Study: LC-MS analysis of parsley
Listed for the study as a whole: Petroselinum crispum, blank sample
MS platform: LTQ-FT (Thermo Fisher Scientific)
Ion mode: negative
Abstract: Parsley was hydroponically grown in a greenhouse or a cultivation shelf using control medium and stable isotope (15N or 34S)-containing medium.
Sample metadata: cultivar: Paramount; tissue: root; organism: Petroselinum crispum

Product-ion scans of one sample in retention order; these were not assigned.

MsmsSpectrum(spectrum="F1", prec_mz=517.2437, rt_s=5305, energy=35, peakList={473.3295: 100, 471.3578: 94, 498.7328: 75, 463.4160: 71, 499.4354: 60, 429.4457: 56, 481.3834: 51, 500.5286: 31, 472.0028: 23, 475.4265: 23, 485.4688: 17, 347.1878: 17, 448.1918: 16, 399.2226: 16, 454.4090: 16, 431.2179: 15, 388.8136: 12, 369.3160: 12, 233.2351: 11, 405.3215: 11, 489.4711: 9, 503.8157: 8, 343.3117: 8, 368.0573: 8, 166.9615: 6, 273.0813: 5, 443.4633: 5, 447.1421: 4})

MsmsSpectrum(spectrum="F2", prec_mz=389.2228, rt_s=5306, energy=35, peakList={371.3069: 100, 345.3077: 19, 372.4533: 12, 317.2868: 12, 343.2593: 8, 209.0501: 7, 275.2258: 6, 291.2754: 5, 261.1793: 4})

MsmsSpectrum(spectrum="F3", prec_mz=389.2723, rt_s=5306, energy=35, peakList={371.2938: 100, 345.2794: 19, 372.3311: 12, 343.3098: 11, 373.4002: 11, 317.2851: 9, 209.1061: 7, 291.3065: 6})

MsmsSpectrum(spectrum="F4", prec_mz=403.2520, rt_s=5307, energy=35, peakList={385.0866: 100, 339.3082: 58, 359.0989: 47, 357.2145: 45, 275.3217: 20, 385.7484: 10, 349.3405: 9, 367.2668: 8, 158.8134: 7, 206.9327: 6, 209.0490: 5})

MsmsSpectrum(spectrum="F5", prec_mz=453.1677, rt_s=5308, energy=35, peakList={407.3760: 100, 175.0617: 22, 355.3331: 10, 434.9497: 6})

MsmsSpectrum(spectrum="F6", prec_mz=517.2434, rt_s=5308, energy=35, peakList={471.2172: 100, 473.4150: 70, 429.2586: 31, 430.7186: 29, 295.1255: 29, 509.2953: 21, 499.2780: 19, 507.5104: 19, 459.2393: 17, 392.3423: 17, 402.3924: 13, 223.2454: 13, 482.3139: 13, 192.8945: 12, 405.4421: 11, 349.1714: 10, 335.0705: 10, 427.2508: 10, 448.3440: 10, 461.7576: 10, 239.0433: 8, 337.3588: 8, 383.0704: 8, 158.9225: 7, 508.4107: 5, 300.2173: 5, 454.5190: 4})

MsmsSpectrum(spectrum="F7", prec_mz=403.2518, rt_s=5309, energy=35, peakList={385.2158: 100, 357.0349: 65, 339.2296: 32, 359.2547: 30, 387.3531: 25, 323.2535: 20, 384.2988: 17, 193.1011: 12, 369.1200: 9, 154.8836: 9, 315.0764: 8, 385.9650: 6, 225.0726: 6, 343.0780: 5, 305.1380: 5, 249.1101: 4, 223.2102: 4})

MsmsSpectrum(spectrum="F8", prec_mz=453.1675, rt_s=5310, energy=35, peakList={407.4095: 100, 174.9944: 17, 355.1801: 8})

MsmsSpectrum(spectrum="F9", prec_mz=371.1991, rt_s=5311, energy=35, peakList={353.2456: 100, 181.0890: 38, 327.4049: 10, 207.0459: 10, 325.1179: 9, 309.1522: 6, 209.0684: 6, 355.3620: 6, 190.9792: 6, 329.3538: 5})

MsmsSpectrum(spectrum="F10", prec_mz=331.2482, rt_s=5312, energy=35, peakList={313.2296: 100, 284.9810: 29, 287.0522: 15, 251.2772: 11, 253.0956: 6, 232.0918: 6, 248.1898: 6, 247.0756: 5, 204.7781: 5, 299.1105: 4, 311.1794: 4})

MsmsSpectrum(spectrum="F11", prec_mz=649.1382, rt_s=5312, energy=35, peakList={605.2585: 100, 631.1135: 32, 622.1453: 29, 467.1664: 22, 505.4666: 14, 603.2657: 14, 612.7597: 13, 574.7847: 13, 634.0104: 12, 581.7145: 10, 399.3890: 10, 508.3289: 9, 618.0047: 9, 521.8365: 8, 629.6661: 8, 478.5098: 8, 631.8322: 7, 527.9091: 7, 288.1239: 6, 551.1177: 6, 561.1545: 6, 430.3861: 6, 411.0759: 5, 375.0770: 5, 241.2752: 5, 602.4417: 5, 321.2737: 5, 545.3981: 5})

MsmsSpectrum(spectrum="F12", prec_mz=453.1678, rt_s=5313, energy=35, peakList={407.3669: 100, 175.0244: 13, 355.2204: 5})

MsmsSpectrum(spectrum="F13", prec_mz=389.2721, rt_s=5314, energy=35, peakList={371.3311: 100, 373.3145: 15, 372.3297: 11, 343.1671: 10, 345.2510: 4, 317.2047: 4})

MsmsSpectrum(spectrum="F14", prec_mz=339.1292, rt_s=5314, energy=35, peakList={207.1601: 100, 321.3852: 48, 323.1469: 22, 295.1713: 20, 320.6685: 16, 161.0353: 11, 183.0072: 8, 311.1426: 5, 277.3059: 4, 293.0484: 4})

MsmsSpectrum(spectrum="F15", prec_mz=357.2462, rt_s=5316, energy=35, peakList={339.3647: 100, 341.2328: 16, 323.3611: 10, 313.2523: 9, 285.1991: 7, 187.2031: 7, 299.2804: 7, 315.2808: 7, 271.3139: 6, 297.2168: 5, 329.2751: 5, 171.0418: 5, 201.0264: 5})

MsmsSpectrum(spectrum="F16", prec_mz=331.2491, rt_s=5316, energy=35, peakList={313.2998: 100, 285.1207: 35, 269.2606: 13, 248.2212: 12, 234.9760: 6, 287.1107: 6, 271.2201: 5, 261.3187: 4})

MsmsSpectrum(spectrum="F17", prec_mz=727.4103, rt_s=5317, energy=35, peakList={681.2458: 100, 708.9191: 58, 530.8301: 36, 547.4581: 30, 579.3981: 27, 573.4413: 26, 712.9057: 21, 518.1755: 20, 412.2540: 18, 691.4294: 17, 591.2088: 15, 433.3250: 14, 575.3735: 14, 638.3058: 11, 659.0316: 11, 335.2964: 11, 539.3533: 11, 689.2751: 10, 682.6386: 10, 509.4459: 10, 555.6701: 9, 499.1834: 9, 649.3561: 9, 551.3371: 9, 699.8494: 9, 593.7335: 9, 651.4814: 8, 636.3138: 8})

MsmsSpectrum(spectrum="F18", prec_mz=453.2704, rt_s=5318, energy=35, peakList={407.4126: 100, 174.9485: 9, 434.9832: 6})

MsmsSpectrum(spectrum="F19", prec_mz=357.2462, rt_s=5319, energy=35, peakList={339.3128: 100, 341.4039: 12, 323.3095: 10, 299.3672: 10, 185.1582: 9, 271.3083: 8, 313.3181: 7, 186.9741: 6, 285.2757: 5, 229.2555: 4, 215.2071: 4, 243.1989: 4})

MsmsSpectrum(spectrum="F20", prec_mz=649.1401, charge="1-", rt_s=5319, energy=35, peakList={605.2889: 100, 631.6043: 26, 613.3306: 23, 367.1567: 17, 607.4005: 15, 630.2154: 15, 620.9366: 14, 569.7429: 13, 545.4292: 10, 532.4245: 9, 503.3281: 9, 630.8435: 9, 480.3110: 8, 617.1282: 8, 593.4199: 8, 507.3864: 6, 429.2352: 6, 602.1542: 6, 549.3405: 6, 553.5029: 5, 603.5704: 5, 520.2347: 4, 356.4280: 4, 474.5155: 4, 595.1328: 4, 457.3251: 4, 586.4968: 4, 315.1825: 4})

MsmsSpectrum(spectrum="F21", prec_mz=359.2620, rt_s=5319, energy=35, peakList={341.3457: 100})

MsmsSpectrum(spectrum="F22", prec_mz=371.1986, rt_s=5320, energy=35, peakList={353.1976: 100, 181.0445: 37, 327.2003: 31, 207.0341: 18, 325.0743: 16, 355.3072: 12, 209.1675: 9, 354.2425: 5, 323.6934: 5, 328.6601: 4})

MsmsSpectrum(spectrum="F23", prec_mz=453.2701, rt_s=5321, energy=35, peakList={407.3417: 100, 175.0632: 8, 435.0107: 6})

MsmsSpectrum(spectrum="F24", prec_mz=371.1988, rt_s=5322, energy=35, peakList={353.2071: 100, 181.0698: 26, 327.3199: 25, 209.1064: 15, 207.0585: 9, 325.2335: 8, 355.3539: 8, 329.2819: 6, 335.2794: 4, 191.0615: 4, 354.2170: 4})

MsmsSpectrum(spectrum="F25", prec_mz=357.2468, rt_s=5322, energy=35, peakList={339.2407: 100, 341.2769: 24, 323.3820: 15, 313.3198: 13, 285.3051: 9, 215.1383: 8, 243.2165: 7, 299.3080: 7, 257.2842: 6, 297.1317: 6, 171.0186: 5, 229.2379: 5, 185.0780: 5, 269.2084: 5})

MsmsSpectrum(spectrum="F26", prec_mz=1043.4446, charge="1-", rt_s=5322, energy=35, peakList={543.0609: 100, 972.3169: 75, 741.5802: 74, 966.0891: 68, 980.7611: 67, 670.6411: 62, 706.6162: 60, 1016.8248: 55, 371.3021: 40, 1025.1888: 36, 695.6201: 28, 965.3771: 24, 492.4208: 22, 860.2927: 22, 749.2703: 19, 983.3444: 18, 856.2738: 18, 645.5474: 15, 785.5408: 12, 343.2747: 12, 999.1924: 12, 1007.4725: 11, 1025.8159: 10, 996.8787: 8})

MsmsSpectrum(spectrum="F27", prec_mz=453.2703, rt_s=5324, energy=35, peakList={407.4285: 100, 175.0309: 7, 435.1117: 6})

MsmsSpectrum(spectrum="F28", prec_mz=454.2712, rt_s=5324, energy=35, peakList={408.4382: 100, 407.3925: 8, 435.9661: 7})

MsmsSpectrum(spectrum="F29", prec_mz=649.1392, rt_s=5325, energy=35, peakList={605.4380: 100, 631.0967: 24, 618.1675: 14, 604.7154: 14, 529.3952: 13, 613.4570: 12, 603.3120: 11, 351.0555: 10, 531.2629: 9, 447.6530: 8, 525.4837: 8, 508.0816: 7, 581.5972: 7, 497.2366: 6, 607.1933: 5, 630.0812: 5, 387.9103: 5, 602.3317: 5, 588.0440: 5, 517.8423: 5, 615.3983: 5, 629.0718: 4, 612.3788: 4, 432.4531: 4})

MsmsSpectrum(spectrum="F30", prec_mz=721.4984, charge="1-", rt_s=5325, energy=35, peakList={703.2449: 100, 465.3378: 75, 677.2429: 64, 391.3870: 45, 639.4637: 40, 589.5674: 35, 684.6622: 25, 395.7682: 24, 505.4216: 24, 675.1742: 22, 662.1754: 19, 573.6224: 18, 653.1428: 17, 633.5545: 17, 683.8207: 14, 483.4943: 12, 602.3242: 10, 701.8131: 10, 409.4053: 9, 637.3103: 9, 659.5853: 7, 685.6558: 6, 693.4296: 6, 448.4310: 5, 698.1701: 5, 478.6646: 5, 680.2076: 4})

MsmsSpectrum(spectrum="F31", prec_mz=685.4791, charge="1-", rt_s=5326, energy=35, peakList={279.2920: 100, 255.2839: 56, 639.0132: 10, 423.3596: 8, 596.7457: 5, 443.2763: 4})

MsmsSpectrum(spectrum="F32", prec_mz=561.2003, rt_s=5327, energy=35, peakList={517.3714: 100, 546.3304: 72, 539.5885: 41, 467.1287: 35, 480.4611: 29, 556.9780: 25, 501.1074: 24, 514.9754: 22, 475.6871: 20, 499.0395: 20, 278.9750: 17, 538.1146: 17, 253.1516: 15, 524.9793: 14, 515.5848: 14, 317.3755: 13, 435.2283: 12, 407.3394: 11, 473.5127: 11, 543.3339: 10, 502.5430: 9, 554.0489: 9, 544.1752: 9, 479.3849: 8, 266.9532: 8, 532.5047: 7, 527.1588: 6, 358.2771: 5})

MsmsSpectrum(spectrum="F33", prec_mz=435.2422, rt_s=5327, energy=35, peakList={417.1470: 100, 403.3301: 51, 389.1395: 47, 359.2184: 28, 391.1867: 27, 277.2261: 16, 209.2369: 12, 398.2767: 10, 341.3497: 8, 339.4134: 8, 400.4008: 7, 373.3771: 7, 234.9580: 7, 229.2242: 6, 343.2637: 5, 432.3112: 5, 431.1536: 5, 399.3121: 5})

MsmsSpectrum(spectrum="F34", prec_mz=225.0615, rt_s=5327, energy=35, peakList={207.1062: 100, 179.1702: 5})

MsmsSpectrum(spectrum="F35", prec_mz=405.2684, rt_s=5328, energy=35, peakList={387.3580: 100, 341.3035: 26, 359.1266: 21, 389.3175: 9, 361.2715: 8, 313.3481: 5, 388.0943: 4})

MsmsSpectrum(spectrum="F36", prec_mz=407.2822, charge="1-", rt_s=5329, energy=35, peakList={389.4108: 100, 343.3774: 5})

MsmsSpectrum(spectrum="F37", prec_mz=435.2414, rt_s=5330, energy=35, peakList={417.5047: 100, 403.2519: 88, 389.2709: 73, 416.7949: 41, 399.3611: 33, 152.9405: 27, 267.2543: 26, 377.2713: 24, 359.3899: 22, 209.2107: 16, 390.1951: 13, 405.2729: 13, 363.2927: 12, 311.0087: 12, 373.9314: 11, 344.9093: 10, 347.1017: 10, 391.3558: 9, 393.2895: 9, 420.1923: 9, 343.2675: 8, 349.1039: 7, 295.3343: 6, 371.3864: 6, 137.0341: 6, 183.1807: 6, 420.9166: 5, 170.9779: 5})

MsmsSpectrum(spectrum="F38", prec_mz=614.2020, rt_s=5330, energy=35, peakList={596.0136: 100, 483.4692: 97, 569.5348: 92, 568.2983: 81, 554.6087: 68, 596.9945: 60, 297.3444: 59, 581.4553: 51, 498.7327: 46, 567.5571: 44, 546.3240: 41, 311.3064: 40, 462.2905: 37, 522.4227: 36, 245.9359: 34, 531.5486: 33, 512.7007: 29, 538.6313: 25, 263.1359: 21, 556.0665: 20, 589.2243: 20, 453.3040: 20, 294.8473: 19, 359.3088: 18, 205.0448: 16, 605.3310: 11, 583.3433: 11, 185.1834: 10})

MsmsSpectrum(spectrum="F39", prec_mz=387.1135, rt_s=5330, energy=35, peakList={341.2153: 100, 371.2658: 53, 369.3835: 24, 368.2182: 9, 342.9519: 9})

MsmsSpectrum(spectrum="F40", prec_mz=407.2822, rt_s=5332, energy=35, peakList={389.3683: 100, 343.3383: 5})

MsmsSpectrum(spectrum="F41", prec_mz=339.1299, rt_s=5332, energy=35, peakList={207.1387: 100, 321.3388: 62, 323.2908: 27, 295.2707: 21, 160.9844: 13, 183.0041: 8, 311.3347: 6, 267.2165: 6, 285.2062: 6, 293.0136: 5, 128.9829: 4})

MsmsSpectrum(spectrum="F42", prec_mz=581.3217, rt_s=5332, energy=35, peakList={563.3702: 100, 347.3155: 7, 365.3436: 7})

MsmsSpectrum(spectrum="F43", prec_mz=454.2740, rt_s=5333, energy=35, peakList={408.3592: 100, 436.0448: 5, 175.0393: 4})

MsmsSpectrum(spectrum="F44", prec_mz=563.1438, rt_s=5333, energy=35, peakList={269.0807: 100, 347.4293: 32, 431.2051: 14, 365.4132: 14})

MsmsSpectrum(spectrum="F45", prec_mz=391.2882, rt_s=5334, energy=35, peakList={345.2559: 100, 373.4207: 56, 327.3222: 19, 347.2062: 10, 337.2749: 7, 239.2032: 6, 288.8331: 5})

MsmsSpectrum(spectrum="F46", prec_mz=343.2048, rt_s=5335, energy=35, peakList={299.2777: 100, 325.2768: 23, 283.2641: 5})

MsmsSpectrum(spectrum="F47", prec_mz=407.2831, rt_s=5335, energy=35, peakList={389.3503: 100})

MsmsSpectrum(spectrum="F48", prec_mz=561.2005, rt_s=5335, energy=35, peakList={515.2599: 100, 517.2512: 30, 371.3884: 30, 542.2370: 26, 543.4848: 23, 469.5608: 18, 545.7965: 17, 423.2453: 15, 516.1841: 13, 544.4955: 13, 525.5176: 11, 258.9534: 11, 315.1390: 10, 507.5088: 10, 455.3321: 9, 501.3151: 7, 474.9147: 7, 481.7159: 6, 284.2019: 5, 356.3755: 5, 273.2693: 5, 488.4237: 5, 323.1357: 4})

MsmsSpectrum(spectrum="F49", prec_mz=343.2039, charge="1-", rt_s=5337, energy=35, peakList={299.2709: 100, 325.2634: 24})

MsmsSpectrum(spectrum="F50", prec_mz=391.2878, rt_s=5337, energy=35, peakList={345.2926: 100, 373.3007: 45, 327.3464: 14, 375.3527: 8, 347.1138: 6, 374.2294: 6, 337.1871: 6, 309.1260: 5, 299.3030: 4, 344.1410: 4})

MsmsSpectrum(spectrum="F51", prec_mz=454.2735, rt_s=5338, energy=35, peakList={408.3360: 100, 407.2799: 7, 436.0325: 5})
